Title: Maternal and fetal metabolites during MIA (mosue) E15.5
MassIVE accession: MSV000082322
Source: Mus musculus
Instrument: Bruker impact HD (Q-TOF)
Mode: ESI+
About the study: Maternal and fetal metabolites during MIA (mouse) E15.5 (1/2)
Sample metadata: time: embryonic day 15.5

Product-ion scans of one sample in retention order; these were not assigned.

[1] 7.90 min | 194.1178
strong (>30%): 194.1195
medium (5-30%): 125.0078 151.0934 152.0743 170.9403 184.0385 184.9861
weak (<5%): 134.0644

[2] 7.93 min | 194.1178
strong (>30%): 135.0431 194.1188
medium (5-30%): 126.0703 133.0872 167.0243 170.9579 177.0196 185.0175 186.9550

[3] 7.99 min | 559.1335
strong (>30%): 559.1398
medium (5-30%): 95.0845 175.1492 208.0428 216.9237 223.0615 247.9317 260.9179 268.9277 283.0283 301.0526 372.1103 373.0904 376.0694 376.9527 384.6978 387.1897 406.7723 419.1686 420.2216 425.3164 456.1768 511.9873 527.7377 555.7717 556.1127 556.8508 557.3900

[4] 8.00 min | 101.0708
strong (>30%): 101.0723
medium (5-30%): 79.0192 88.0253 93.0551 97.0303 98.0057

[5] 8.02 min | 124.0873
strong (>30%): 124.0859
weak (<5%): 113.9674

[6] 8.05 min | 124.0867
strong (>30%): 124.0867
medium (5-30%): 83.0620

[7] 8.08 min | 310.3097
strong (>30%): 80.9455 83.0862 111.1214 114.0906 154.1201 162.9063 191.0452 201.9969 214.9849 252.0779 255.2534 266.7786 274.1237 275.0771 277.1480 286.7634
medium (5-30%): 97.1036 126.0527 274.0956 292.0957

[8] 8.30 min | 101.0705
strong (>30%): 101.0689
medium (5-30%): 79.9983 88.0047 97.0304

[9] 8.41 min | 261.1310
strong (>30%): 261.1326
medium (5-30%): 170.0770 179.1101 179.9122 186.0250 189.1191

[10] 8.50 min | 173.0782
strong (>30%): 173.0763
medium (5-30%): 87.1026 151.9446 156.9661
weak (<5%): 89.9076 125.9624 127.0868 140.0353 154.9672 154.9955

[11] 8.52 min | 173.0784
strong (>30%): 173.0790
medium (5-30%): 155.9733
weak (<5%): 121.9577 132.8869 133.9321 151.9386 169.9309 171.0643

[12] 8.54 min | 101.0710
strong (>30%): 101.0702
medium (5-30%): 88.0245

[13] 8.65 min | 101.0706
strong (>30%): 101.0736
medium (5-30%): 89.0003 99.0245

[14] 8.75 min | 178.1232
strong (>30%): 178.1241
medium (5-30%): 119.0512 153.9483 155.9399 155.9779 169.0306
weak (<5%): 173.9427

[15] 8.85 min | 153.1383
strong (>30%): 153.1388
medium (5-30%): 82.0675 135.0941

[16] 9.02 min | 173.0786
strong (>30%): 173.0779
medium (5-30%): 130.0630
weak (<5%): 130.9429

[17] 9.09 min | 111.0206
strong (>30%): 97.0093 100.0108 106.0161 109.0180
medium (5-30%): 88.0047 96.0111 111.0218

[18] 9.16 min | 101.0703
strong (>30%): 101.0723
medium (5-30%): 98.0045

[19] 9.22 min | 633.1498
strong (>30%): 633.1487
medium (5-30%): 175.0120 285.0261 304.7973 357.0746 358.0726 362.3985 624.3266
weak (<5%): 162.9122 178.1240 209.0169 226.0439 227.0452 237.0071 241.8649 244.8564 270.9862 288.0086 294.0984 299.0714 300.0667 329.2618 375.9953 390.2133 419.7564 492.9299 506.5331 576.6060

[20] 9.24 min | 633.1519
strong (>30%): 633.1464
medium (5-30%): 243.7334 342.9921 371.0839 372.0994 374.1037
weak (<5%): 90.9781 146.9832 147.0652 169.0602 242.8465 253.1441 283.0313 313.0201 318.8203 342.7745 356.0651 361.0523 373.1010 375.1142 378.1123 445.1164 518.6558 538.6285 564.1825 569.0518 630.4573 631.5500

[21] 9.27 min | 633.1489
strong (>30%): 633.1533
medium (5-30%): 118.9732 123.1170 174.1183 180.0980 216.8714 223.0606 226.0408 257.0639 265.0973 299.0581 299.1125 301.0627 328.9393 352.9133 356.0749 373.1046 391.0862 446.1250 478.3224 499.2698 508.9311 521.6307 537.6674 562.7185 572.9968 630.2692 631.4402

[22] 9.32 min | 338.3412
strong (>30%): 338.3439
medium (5-30%): 97.1020 99.0803 121.1037 133.1022 135.1153 139.1111 269.2708 303.3098 321.2473 321.3196
weak (<5%): 80.9489 95.0861 96.0792 125.0925 137.0924 138.1373 143.1191 167.0361 167.1442 198.1898 208.9137 242.8525 251.8660 255.2060 259.2795 276.9342 336.1894

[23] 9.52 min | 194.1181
strong (>30%): 194.1194
medium (5-30%): 89.0607 124.9759 129.9623 135.0515 135.0768 152.1151

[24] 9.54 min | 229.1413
strong (>30%): 229.1411
medium (5-30%): 108.0452 128.9528 143.0830 145.9301 147.0899 163.9648 165.0617 168.9760 173.0773 177.9525 181.9770 186.9496 187.9835 189.1216 211.1300 214.0934

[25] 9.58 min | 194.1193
strong (>30%): 194.1183
medium (5-30%): 133.0778 135.0431
weak (<5%): 89.0607

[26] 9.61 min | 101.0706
strong (>30%): 101.0705
weak (<5%): 98.0081

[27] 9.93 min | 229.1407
strong (>30%): 229.1407
medium (5-30%): 81.0688 118.9652 119.9790 149.0725 169.0626 182.8957 184.8870 186.9587 202.0219 211.1675 214.1224 227.1281
weak (<5%): 181.9726

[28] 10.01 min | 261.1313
strong (>30%): 261.1318
medium (5-30%): 116.9731 120.0797 184.8920 238.7418 243.1048 244.1478 245.0724
weak (<5%): 259.1183

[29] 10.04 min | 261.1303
strong (>30%): 261.1315
medium (5-30%): 82.9462 163.1228 175.0977 190.8682 219.0639 230.1022 238.0029 245.0700

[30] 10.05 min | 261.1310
strong (>30%): 261.1307
medium (5-30%): 82.9477 90.9770 151.0723 218.1318 241.9027 251.9085 259.1130
weak (<5%): 209.9390 217.1160 238.8842

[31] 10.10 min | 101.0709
strong (>30%): 101.0704
weak (<5%): 98.0060

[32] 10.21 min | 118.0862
strong (>30%): 118.0848
weak (<5%): 108.0054

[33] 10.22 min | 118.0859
strong (>30%): 118.0876
medium (5-30%): 94.9425 95.0108 97.0112

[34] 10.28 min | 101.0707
strong (>30%): 101.0702
medium (5-30%): 98.0079

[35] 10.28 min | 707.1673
strong (>30%): 707.1683
medium (5-30%): 178.1213 184.0743 284.8244 372.1071 703.4301 703.5714
weak (<5%): 174.0117 255.2232 286.0080 355.0770 358.0653 359.0256 360.7567 371.0961 431.0946 447.1382 542.6174 566.1307 567.8906 583.6791 620.9142 629.6912 665.0900 685.8007 689.0681 691.5862 704.5176

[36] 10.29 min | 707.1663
strong (>30%): 707.1679
medium (5-30%): 184.0761 184.8898
weak (<5%): 124.9994 128.9538 164.9238 187.1427 190.9007 244.0771 255.1005 287.0182 288.0027 323.8886 343.0099 363.1559 381.0288 428.2450 445.1335 449.1267 469.8274 489.3317 582.6868 609.7614 648.4988 660.0919 703.4529 703.5620 705.5453

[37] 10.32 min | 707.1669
strong (>30%): 707.1736
medium (5-30%): 173.0585 184.0747 282.8291 284.9865 385.1178 570.1599 666.7933
weak (<5%): 117.0902 178.9705 215.0867 221.8832 222.0212 223.0357 267.0039 360.0256 371.0995 373.0529 374.0944 389.0903 445.1181 538.7162 540.6532 562.6593 619.5699 635.6546 703.5696 705.4578

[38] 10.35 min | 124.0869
strong (>30%): 124.0869
medium (5-30%): 123.0923
weak (<5%): 123.0532 123.9560 124.0386 124.0617

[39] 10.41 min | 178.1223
strong (>30%): 178.1243
medium (5-30%): 119.0491 137.0919 161.1060
weak (<5%): 135.9243

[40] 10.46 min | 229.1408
strong (>30%): 229.1378
medium (5-30%): 112.0517 146.0678 146.9629 148.0839 163.9442 165.9625 186.9701 189.1148 189.1428 211.1550
weak (<5%): 172.1371

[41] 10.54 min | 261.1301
strong (>30%): 113.0155 238.8766 240.8889 246.9065

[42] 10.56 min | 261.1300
strong (>30%): 261.1288
medium (5-30%): 80.9486 161.0614 162.1258 184.8793 189.1353 196.0059 200.8600 218.9387 244.0313 255.8806

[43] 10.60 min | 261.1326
strong (>30%): 261.1329
medium (5-30%): 80.9468 128.0622 231.8917 232.1696

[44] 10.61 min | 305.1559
strong (>30%): 80.9471 305.1569
medium (5-30%): 82.9403 162.9027 198.8980 202.9075 212.2379 214.2552 222.8372 262.8283 303.1409

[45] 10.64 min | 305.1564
strong (>30%): 106.9673 161.0972 305.1605
medium (5-30%): 80.9490 147.0922 161.0091 171.0154 184.8943 212.2317 266.1216 303.0868 303.1397 303.1900

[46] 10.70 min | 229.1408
strong (>30%): 229.1392
medium (5-30%): 80.9447 91.9564 147.0919 159.9457 181.9749

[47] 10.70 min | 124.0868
strong (>30%): 124.0868
weak (<5%): 105.9508

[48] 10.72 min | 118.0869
strong (>30%): 116.9731 118.0863
medium (5-30%): 118.1284

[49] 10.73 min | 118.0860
strong (>30%): 118.0860
medium (5-30%): 99.0073

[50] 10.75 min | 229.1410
strong (>30%): 229.1413
medium (5-30%): 118.0841 163.1140 181.9717 186.9543 188.9750 204.9663 211.1237 213.8635
weak (<5%): 184.8791 212.1214

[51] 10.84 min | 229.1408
strong (>30%): 229.1402
medium (5-30%): 90.9767 108.0439 137.9743 148.0849 211.1268 213.1656
